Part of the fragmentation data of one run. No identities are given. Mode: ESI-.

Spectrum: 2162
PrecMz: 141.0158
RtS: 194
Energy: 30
peaks:
  141.0191: 100.00
  118.1019: 58.74
  86.8654: 50.39
  73.1048: 50.98

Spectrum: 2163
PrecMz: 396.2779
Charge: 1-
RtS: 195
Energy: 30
peaks:
  372.6167: 87.30
  219.3675: 100.00
  189.1833: 72.17
  169.4415: 71.09
  152.7284: 63.96
  106.8476: 73.88
  79.7860: 66.11

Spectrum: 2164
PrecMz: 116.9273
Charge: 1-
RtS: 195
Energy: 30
peaks:
  116.9272: 100.00
  99.9246: 23.71
  90.0083: 1.74

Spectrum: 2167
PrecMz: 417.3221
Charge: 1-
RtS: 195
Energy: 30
peaks:
  295.1893: 22.25
  275.9340: 24.01
  245.2827: 22.17
  214.0037: 78.42
  213.9787: 100.00

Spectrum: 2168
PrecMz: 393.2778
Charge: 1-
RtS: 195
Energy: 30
peaks:
  282.2865: 92.14
  258.8729: 86.87
  161.8076: 100.00
  97.8966: 92.82

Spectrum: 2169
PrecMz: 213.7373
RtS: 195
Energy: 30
peaks:
  158.0067: 20.70
  150.1191: 9.83
  148.1123: 100.00
  146.0966: 47.42
  142.9958: 24.96
  138.0382: 19.23
  136.0223: 5.74
  92.0493: 31.52

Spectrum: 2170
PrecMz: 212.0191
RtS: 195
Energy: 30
peaks:
  156.0116: 19.97
  148.1122: 100.00
  146.0965: 47.84
  141.0004: 28.58
  136.0426: 23.58
  134.0271: 5.50
  92.0493: 29.09

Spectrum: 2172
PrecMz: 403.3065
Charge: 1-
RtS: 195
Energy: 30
peaks:
  374.0184: 100.00
  220.1580: 71.68
  220.1373: 72.02
  97.8932: 62.30
  83.9190: 66.02
  80.1090: 66.99

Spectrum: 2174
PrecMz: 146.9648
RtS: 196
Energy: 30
peaks:
  100.6362: 85.16
  99.4733: 89.16
  92.8907: 100.00
  90.3892: 81.74
  82.9499: 87.30

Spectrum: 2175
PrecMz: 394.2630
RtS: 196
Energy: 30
peaks:
  287.1772: 91.02
  234.8513: 93.21
  119.0694: 94.63
  114.0680: 100.00

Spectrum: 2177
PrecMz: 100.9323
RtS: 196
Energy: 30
peaks:
  100.9324: 100.00
  75.0237: 0.80
  74.0425: 0.79

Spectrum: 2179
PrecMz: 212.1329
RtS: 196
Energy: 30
peaks:
  156.0115: 20.61
  148.1122: 100.00
  146.0965: 46.45
  141.0005: 29.03
  136.0426: 22.45
  134.0268: 5.35
  92.0493: 27.48

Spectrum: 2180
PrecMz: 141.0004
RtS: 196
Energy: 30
peaks:
  99.9431: 95.92
  81.9706: 100.00
  71.0206: 84.06

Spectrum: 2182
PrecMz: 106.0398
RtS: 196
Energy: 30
peaks:
  106.0399: 100.00

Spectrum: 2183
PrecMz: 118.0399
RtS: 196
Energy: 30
peaks:
  118.0399: 100.00
  100.9246: 28.34
  91.0290: 31.22

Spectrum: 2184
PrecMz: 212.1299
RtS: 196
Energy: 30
peaks:
  156.0116: 17.85
  148.1122: 100.00
  146.0965: 41.85
  141.0005: 28.86
  136.0428: 20.26
  92.0493: 29.85

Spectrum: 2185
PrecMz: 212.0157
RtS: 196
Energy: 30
peaks:
  212.0134: 7.66
  156.0116: 17.83
  148.1122: 100.00
  146.0966: 47.89
  141.0003: 28.23
  136.0427: 22.93
  92.0493: 28.59

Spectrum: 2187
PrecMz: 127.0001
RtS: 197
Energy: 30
peaks:
  98.9524: 76.13
  85.7717: 89.21
  80.6049: 98.79
  73.0762: 100.00
  72.4651: 80.00

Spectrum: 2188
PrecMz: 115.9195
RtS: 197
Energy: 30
peaks:
  115.9197: 100.00
  112.9280: 6.93
  99.9248: 14.86
  89.0132: 58.31

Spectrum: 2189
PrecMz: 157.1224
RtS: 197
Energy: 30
peaks:
  157.1224: 85.84
  130.0400: 7.64
  114.9328: 4.90
  113.9250: 100.00
  98.9380: 31.42

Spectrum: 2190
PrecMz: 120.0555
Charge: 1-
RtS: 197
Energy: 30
peaks:
  120.0552: 100.00
  112.6386: 5.26
  97.2848: 4.99
  85.5970: 6.48
  79.0285: 6.01
  70.2803: 5.07

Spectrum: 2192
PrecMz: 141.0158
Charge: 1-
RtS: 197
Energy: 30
peaks:
  141.0195: 100.00
  107.9807: 23.80
  89.7165: 25.29

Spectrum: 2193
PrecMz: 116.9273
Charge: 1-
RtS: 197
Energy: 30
peaks:
  116.9271: 100.00
  99.9246: 19.73
  90.0085: 1.24

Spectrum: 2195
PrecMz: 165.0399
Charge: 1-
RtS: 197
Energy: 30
peaks:
  165.0399: 32.64
  149.0085: 100.00
  121.0279: 2.29
  93.0000: 2.70

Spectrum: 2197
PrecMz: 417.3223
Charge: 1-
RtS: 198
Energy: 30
peaks:
  347.9151: 14.00
  339.1212: 13.37
  304.2290: 13.38
  213.8820: 100.00

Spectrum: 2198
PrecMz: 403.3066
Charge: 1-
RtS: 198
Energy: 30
peaks:
  403.3087: 100.00
  331.2672: 9.42
  313.2617: 7.17
  116.9708: 10.52
  96.1287: 6.09

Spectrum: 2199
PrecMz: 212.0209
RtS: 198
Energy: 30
peaks:
  156.0116: 20.49
  148.1121: 100.00
  146.0965: 41.87
  141.0004: 29.57
  136.0427: 22.89
  134.0270: 5.56
  92.0493: 32.67

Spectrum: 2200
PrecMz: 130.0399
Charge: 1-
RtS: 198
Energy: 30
peaks:
  130.0396: 100.00
  110.7601: 10.99
  109.8298: 10.35
  108.1218: 10.17
  103.7869: 11.74
  89.0132: 48.90

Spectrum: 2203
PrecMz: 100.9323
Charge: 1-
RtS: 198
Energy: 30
peaks:
  100.9323: 100.00
  99.9246: 74.80

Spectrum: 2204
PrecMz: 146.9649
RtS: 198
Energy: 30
peaks:
  128.9640: 100.00
  126.9301: 95.65
  122.8134: 87.79
  72.7954: 94.48

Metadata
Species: Homo sapiens
MS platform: Thermo Q Exactive HF hybrid Orbitrap
Method: reversed phase C18, negative mode
Treatment: fatty acid supplementation
Genotype: HADHA mutant
Material: iPSC-derived cardiomyocytes
Time: 12 days
Mass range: lowmz
Title: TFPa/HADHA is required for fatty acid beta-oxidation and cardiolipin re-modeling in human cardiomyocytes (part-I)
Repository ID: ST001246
